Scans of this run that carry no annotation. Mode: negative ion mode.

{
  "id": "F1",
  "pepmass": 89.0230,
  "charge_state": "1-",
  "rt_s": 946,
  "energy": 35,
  "Mz": [75.9607, 74.9894, 72.9920, 59.0124, 58.0050],
  "intensity": [125, 1000, 86, 224, 93]
}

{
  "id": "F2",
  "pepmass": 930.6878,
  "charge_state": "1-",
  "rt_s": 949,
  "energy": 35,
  "Mz": [824.7252, 718.7535, 687.0205, 612.7946, 577.3003, 567.3037, 515.5928, 446.1500, 306.3025, 117.9229],
  "intensity": [517, 1000, 311, 564, 378, 308, 335, 296, 341, 300]
}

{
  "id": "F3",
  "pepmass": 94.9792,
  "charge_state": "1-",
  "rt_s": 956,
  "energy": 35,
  "Mz": [94.9792, 76.9686],
  "intensity": [882, 1000]
}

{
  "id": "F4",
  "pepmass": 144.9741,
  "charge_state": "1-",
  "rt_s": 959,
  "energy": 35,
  "Mz": [100.9842, 99.0414, 60.9917, 56.9944],
  "intensity": [201, 22, 146, 1000]
}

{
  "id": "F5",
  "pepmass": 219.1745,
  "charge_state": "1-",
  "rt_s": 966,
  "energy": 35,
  "Mz": [219.2683, 219.2205, 219.1747, 219.1368, 219.1325, 219.0932],
  "intensity": [11, 8, 1000, 8, 9, 10]
}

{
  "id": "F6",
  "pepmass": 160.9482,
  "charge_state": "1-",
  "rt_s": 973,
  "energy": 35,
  "Mz": [116.9582, 72.9683, 60.9917],
  "intensity": [137, 608, 1000]
}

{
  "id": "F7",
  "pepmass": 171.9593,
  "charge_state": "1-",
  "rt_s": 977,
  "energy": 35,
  "Mz": [164.7987, 111.0794, 109.9559, 104.0461, 65.9948, 65.8832],
  "intensity": [383, 397, 397, 299, 1000, 298]
}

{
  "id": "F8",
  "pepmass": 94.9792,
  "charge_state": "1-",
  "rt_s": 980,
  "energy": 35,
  "Mz": [94.9792, 76.9686],
  "intensity": [798, 1000]
}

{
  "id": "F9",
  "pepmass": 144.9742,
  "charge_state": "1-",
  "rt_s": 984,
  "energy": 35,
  "Mz": [100.9842, 99.0414, 60.9917, 56.9944],
  "intensity": [178, 41, 151, 1000]
}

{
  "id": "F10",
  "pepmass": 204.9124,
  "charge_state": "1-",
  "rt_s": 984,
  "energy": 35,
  "Mz": [204.9124, 178.9326, 130.9375, 114.9635, 99.0413, 72.9682, 59.9839, 56.9944],
  "intensity": [1000, 22, 22, 157, 16, 62, 136, 715]
}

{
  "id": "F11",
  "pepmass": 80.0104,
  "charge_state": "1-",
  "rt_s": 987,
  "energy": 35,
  "Mz": [74.6904, 66.2787, 65.6914, 56.1386, 54.0409],
  "intensity": [1000, 856, 697, 740, 750]
}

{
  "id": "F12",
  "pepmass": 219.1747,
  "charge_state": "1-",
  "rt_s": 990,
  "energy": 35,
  "Mz": [219.1748, 60.9917],
  "intensity": [1000, 11]
}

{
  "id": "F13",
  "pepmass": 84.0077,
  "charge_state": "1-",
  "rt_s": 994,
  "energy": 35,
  "Mz": [74.4583, 73.8328, 60.9915, 52.0114],
  "intensity": [721, 792, 1000, 581]
}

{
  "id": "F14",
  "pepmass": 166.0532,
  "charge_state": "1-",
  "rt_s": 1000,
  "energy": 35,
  "Mz": [166.0531, 122.0314, 80.9637, 79.9559],
  "intensity": [1000, 14, 26, 333]
}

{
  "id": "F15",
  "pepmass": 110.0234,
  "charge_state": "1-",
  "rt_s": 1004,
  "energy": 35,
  "Mz": [84.3111, 81.5575, 72.4150],
  "intensity": [959, 1000, 931]
}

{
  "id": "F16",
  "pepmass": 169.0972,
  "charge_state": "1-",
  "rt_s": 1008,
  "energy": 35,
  "Mz": [169.0972, 125.0962, 115.9408, 100.0731, 64.0913, 58.0022],
  "intensity": [1000, 184, 51, 63, 66, 59]
}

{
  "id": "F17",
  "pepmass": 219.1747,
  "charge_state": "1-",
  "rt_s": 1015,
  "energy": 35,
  "Mz": [219.2535, 219.1748, 219.0857],
  "intensity": [5, 1000, 10]
}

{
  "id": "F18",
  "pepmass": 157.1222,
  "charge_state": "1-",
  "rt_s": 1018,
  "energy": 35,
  "Mz": [157.1223, 113.0595, 90.9700, 74.9925],
  "intensity": [1000, 46, 578, 496]
}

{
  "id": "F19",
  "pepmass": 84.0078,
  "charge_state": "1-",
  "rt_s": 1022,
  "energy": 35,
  "Mz": [64.7403, 63.6457, 51.8930, 51.5475],
  "intensity": [901, 1000, 979, 916]
}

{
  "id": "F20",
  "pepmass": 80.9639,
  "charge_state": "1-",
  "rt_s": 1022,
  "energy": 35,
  "Mz": [80.9638, 60.9049],
  "intensity": [1000, 28]
}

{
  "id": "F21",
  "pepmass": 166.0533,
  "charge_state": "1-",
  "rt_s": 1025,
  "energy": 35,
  "Mz": [166.0532, 80.9638, 79.9559],
  "intensity": [1000, 29, 361]
}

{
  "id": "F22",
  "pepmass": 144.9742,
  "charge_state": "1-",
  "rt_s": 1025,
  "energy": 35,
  "Mz": [101.0593, 100.9842, 99.0411, 83.0487, 60.9919, 56.9945],
  "intensity": [44, 211, 42, 38, 127, 1000]
}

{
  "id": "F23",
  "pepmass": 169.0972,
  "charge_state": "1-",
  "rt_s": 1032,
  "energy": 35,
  "Mz": [169.0970, 145.8442, 143.1663, 140.0714, 125.0962, 82.0284],
  "intensity": [1000, 57, 69, 55, 152, 50]
}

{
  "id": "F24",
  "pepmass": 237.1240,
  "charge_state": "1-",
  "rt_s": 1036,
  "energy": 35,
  "Mz": [237.1238, 193.1333, 180.9070, 166.0532, 72.9682, 61.0280, 59.0124],
  "intensity": [1000, 160, 37, 227, 70, 36, 101]
}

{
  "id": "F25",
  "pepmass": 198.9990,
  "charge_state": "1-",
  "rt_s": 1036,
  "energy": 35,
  "Mz": [154.9587, 146.9863, 130.9910, 128.9956, 90.9699, 68.9944, 60.9918, 58.9925],
  "intensity": [80, 159, 24, 1000, 29, 284, 68, 243]
}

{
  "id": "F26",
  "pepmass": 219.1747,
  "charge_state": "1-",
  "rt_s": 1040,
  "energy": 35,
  "Mz": [219.2686, 219.2467, 219.2161, 219.2114, 219.1748, 219.0901],
  "intensity": [8, 5, 8, 10, 1000, 11]
}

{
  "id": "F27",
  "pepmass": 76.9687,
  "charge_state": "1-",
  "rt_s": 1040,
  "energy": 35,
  "Mz": [76.9686, 59.3979, 58.9706, 51.6316],
  "intensity": [1000, 14, 19, 12]
}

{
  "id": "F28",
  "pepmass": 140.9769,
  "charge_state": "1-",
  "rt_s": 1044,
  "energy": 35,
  "Mz": [122.9663, 90.9700, 74.9924, 60.9917, 56.9944],
  "intensity": [20, 65, 1000, 34, 51]
}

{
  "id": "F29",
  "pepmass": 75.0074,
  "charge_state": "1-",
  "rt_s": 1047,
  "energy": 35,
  "Mz": [75.0074, 72.9918, 69.6314, 52.2703],
  "intensity": [1000, 51, 17, 13]
}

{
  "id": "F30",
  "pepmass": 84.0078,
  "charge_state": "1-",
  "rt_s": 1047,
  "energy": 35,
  "Mz": [78.8697, 75.0986, 74.8948, 74.0696, 69.9873, 60.0240, 59.9888, 53.9922],
  "intensity": [784, 1000, 879, 940, 948, 772, 709, 729]
}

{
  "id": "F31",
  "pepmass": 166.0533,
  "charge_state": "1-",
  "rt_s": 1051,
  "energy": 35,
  "Mz": [166.0531, 80.9638, 79.9559],
  "intensity": [1000, 34, 347]
}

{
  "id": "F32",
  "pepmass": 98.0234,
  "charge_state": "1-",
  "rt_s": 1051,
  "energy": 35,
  "Mz": [98.0234, 78.0286, 69.2613, 67.9532, 61.2927],
  "intensity": [1000, 36, 35, 32, 32]
}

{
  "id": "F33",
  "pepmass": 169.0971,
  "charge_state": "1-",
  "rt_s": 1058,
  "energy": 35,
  "Mz": [169.0973, 150.9367, 141.1210, 137.9101, 125.0960, 96.0117, 94.9919, 59.0446],
  "intensity": [1000, 81, 74, 78, 167, 66, 113, 65]
}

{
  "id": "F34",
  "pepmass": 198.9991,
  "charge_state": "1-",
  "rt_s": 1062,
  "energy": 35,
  "Mz": [180.9556, 154.9587, 146.9862, 130.9914, 128.9956, 90.9701, 78.9577, 68.9944, 58.9925],
  "intensity": [21, 105, 151, 21, 1000, 34, 21, 288, 209]
}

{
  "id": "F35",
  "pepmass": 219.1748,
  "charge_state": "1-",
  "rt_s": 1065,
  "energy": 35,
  "Mz": [219.2588, 219.2179, 219.2105, 219.1748, 219.1010, 219.0783],
  "intensity": [14, 5, 10, 1000, 5, 8]
}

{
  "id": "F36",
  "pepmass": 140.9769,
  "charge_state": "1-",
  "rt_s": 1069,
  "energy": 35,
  "Mz": [74.9924, 60.9919, 56.9946],
  "intensity": [1000, 25, 39]
}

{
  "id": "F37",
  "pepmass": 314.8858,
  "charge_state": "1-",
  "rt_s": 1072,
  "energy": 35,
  "Mz": [314.8854, 296.9037, 296.8742, 274.8940, 267.0045, 248.9303, 177.1577, 166.0533, 156.0384, 56.9738],
  "intensity": [851, 69, 1000, 108, 62, 78, 61, 72, 64, 53]
}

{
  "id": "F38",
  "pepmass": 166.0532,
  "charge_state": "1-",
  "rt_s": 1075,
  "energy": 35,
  "Mz": [166.0532, 122.0317, 80.9637, 79.9559],
  "intensity": [1000, 8, 24, 335]
}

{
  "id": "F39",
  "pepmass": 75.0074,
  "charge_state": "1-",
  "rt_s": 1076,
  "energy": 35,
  "Mz": [75.0073, 73.0287, 72.9918, 71.6088, 68.7878, 66.8012, 59.8410],
  "intensity": [1000, 14, 34, 15, 17, 16, 13]
}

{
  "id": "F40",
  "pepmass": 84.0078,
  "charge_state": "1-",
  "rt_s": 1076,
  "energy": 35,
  "Mz": [65.6738, 59.7182, 52.0413, 50.0271],
  "intensity": [890, 1000, 841, 874]
}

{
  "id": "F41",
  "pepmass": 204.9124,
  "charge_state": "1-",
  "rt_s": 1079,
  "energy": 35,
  "Mz": [204.9124, 120.9711, 114.9635, 72.9682, 59.9839, 56.9944],
  "intensity": [1000, 240, 169, 66, 142, 939]
}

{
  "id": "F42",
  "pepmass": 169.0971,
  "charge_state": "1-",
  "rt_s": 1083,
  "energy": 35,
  "Mz": [169.0971, 157.1398, 125.0966, 94.9920, 75.9118, 72.0179, 71.0129],
  "intensity": [1000, 93, 135, 157, 72, 78, 88]
}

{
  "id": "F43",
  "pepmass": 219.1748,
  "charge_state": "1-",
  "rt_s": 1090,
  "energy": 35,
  "Mz": [219.2750, 219.2523, 219.2182, 219.1747, 219.1510, 219.1402, 219.0856],
  "intensity": [5, 8, 11, 1000, 5, 10, 12]
}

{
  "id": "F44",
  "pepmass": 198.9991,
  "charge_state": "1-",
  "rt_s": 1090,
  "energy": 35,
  "Mz": [154.9587, 146.9863, 130.9910, 128.9956, 90.9700, 78.9576, 68.9944, 58.9925],
  "intensity": [126, 128, 20, 1000, 39, 26, 270, 200]
}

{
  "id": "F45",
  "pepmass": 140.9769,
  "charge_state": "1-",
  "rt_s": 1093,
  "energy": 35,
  "Mz": [122.9660, 117.0400, 74.9924, 56.9945],
  "intensity": [23, 21, 1000, 29]
}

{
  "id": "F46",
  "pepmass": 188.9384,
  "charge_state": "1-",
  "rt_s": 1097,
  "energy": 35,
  "Mz": [188.9382, 173.8126, 162.9594, 148.9604, 114.9634, 99.0413, 74.9928, 59.9839, 56.9944],
  "intensity": [1000, 20, 47, 186, 118, 28, 22, 97, 754]
}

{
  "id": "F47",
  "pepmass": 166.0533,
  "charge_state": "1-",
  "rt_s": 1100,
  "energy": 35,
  "Mz": [166.0531, 80.9638, 79.9559],
  "intensity": [1000, 27, 361]
}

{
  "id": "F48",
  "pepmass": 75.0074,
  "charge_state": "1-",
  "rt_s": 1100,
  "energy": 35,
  "Mz": [75.0073, 72.9918],
  "intensity": [1000, 54]
}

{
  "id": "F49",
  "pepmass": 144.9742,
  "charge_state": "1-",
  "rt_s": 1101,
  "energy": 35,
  "Mz": [101.0595, 100.9843, 99.0412, 83.0488, 60.9918, 59.0125, 56.9945],
  "intensity": [111, 247, 59, 88, 115, 38, 1000]
}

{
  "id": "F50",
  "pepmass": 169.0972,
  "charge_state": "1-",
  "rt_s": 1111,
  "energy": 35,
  "Mz": [169.0971, 144.1255, 125.0959, 101.9762, 94.9915, 51.9627],
  "intensity": [1000, 64, 148, 67, 210, 53]
}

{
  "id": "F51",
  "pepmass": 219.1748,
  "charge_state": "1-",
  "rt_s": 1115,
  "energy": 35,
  "Mz": [219.2606, 219.1747, 219.1296, 219.1004],
  "intensity": [12, 1000, 9, 6]
}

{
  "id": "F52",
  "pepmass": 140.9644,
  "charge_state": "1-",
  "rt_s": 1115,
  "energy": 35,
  "Mz": [140.9645, 117.0398, 74.9924, 56.9945],
  "intensity": [30, 26, 1000, 41]
}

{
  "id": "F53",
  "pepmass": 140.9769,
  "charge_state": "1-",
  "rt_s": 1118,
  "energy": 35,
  "Mz": [117.0392, 74.9924, 56.9944],
  "intensity": [22, 1000, 30]
}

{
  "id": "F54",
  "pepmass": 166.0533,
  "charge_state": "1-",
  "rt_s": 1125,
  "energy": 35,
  "Mz": [166.0532, 80.9638, 79.9559],
  "intensity": [1000, 30, 369]
}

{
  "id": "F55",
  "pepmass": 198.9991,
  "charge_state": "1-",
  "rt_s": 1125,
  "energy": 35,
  "Mz": [154.9586, 146.9865, 128.9955, 90.9700, 78.9575, 68.9944, 58.9925],
  "intensity": [102, 157, 1000, 32, 21, 228, 198]
}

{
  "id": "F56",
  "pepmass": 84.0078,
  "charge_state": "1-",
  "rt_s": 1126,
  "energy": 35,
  "Mz": [78.8890, 57.9652, 50.6674],
  "intensity": [984, 1000, 865]
}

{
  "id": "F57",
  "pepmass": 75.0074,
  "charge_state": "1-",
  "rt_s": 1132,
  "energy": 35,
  "Mz": [75.0074, 72.9918, 71.9836, 56.8208, 53.0400],
  "intensity": [1000, 64, 22, 17, 15]
}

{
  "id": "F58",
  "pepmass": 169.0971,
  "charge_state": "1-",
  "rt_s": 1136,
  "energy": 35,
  "Mz": [169.0970, 125.0955, 94.9916, 71.0126],
  "intensity": [1000, 232, 190, 74]
}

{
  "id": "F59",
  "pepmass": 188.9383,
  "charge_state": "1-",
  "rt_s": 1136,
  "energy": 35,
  "Mz": [188.9384, 162.9595, 151.0330, 148.9606, 131.8576, 114.9637, 99.0411, 86.0154, 82.9733, 60.8897, 59.9838, 56.9945],
  "intensity": [1000, 64, 19, 287, 25, 101, 52, 21, 21, 19, 101, 716]
}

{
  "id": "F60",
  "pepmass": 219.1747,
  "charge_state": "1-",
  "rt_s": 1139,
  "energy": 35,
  "Mz": [219.2708, 219.2198, 219.1747, 219.1397, 219.0912],
  "intensity": [6, 12, 1000, 13, 12]
}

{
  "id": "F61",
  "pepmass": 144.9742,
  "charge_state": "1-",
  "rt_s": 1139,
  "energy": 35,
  "Mz": [101.0592, 100.9842, 83.0489, 77.8785, 60.9917, 56.9944],
  "intensity": [117, 202, 81, 36, 118, 1000]
}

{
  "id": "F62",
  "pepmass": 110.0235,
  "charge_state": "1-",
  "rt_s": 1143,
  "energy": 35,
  "Mz": [91.0905, 74.8898, 67.1443, 50.2206],
  "intensity": [1000, 804, 880, 702]
}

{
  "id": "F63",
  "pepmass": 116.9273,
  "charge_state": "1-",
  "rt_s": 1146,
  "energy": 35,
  "Mz": [116.9271, 99.9243, 99.0076, 90.9699, 81.8947, 77.9146, 74.9923, 74.1045, 73.0281, 72.9683, 71.0488, 60.9917, 59.0124],
  "intensity": [923, 154, 43, 116, 33, 32, 300, 36, 367, 471, 43, 1000, 63]
}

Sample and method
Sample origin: Mus musculus
Mass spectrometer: Thermo Q Exactive Orbitrap
Run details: genotype: Akita diabetic dam; health: diabetic pregnancy (hyperglycemic); time: embryonic day 10; material: fetal heart; treatment: 13C-glucose infusion of dam for 3 hours; chromatography: HILIC; SeQuant ZIC-HILIC (150 x 2.1mm,5um)
Title: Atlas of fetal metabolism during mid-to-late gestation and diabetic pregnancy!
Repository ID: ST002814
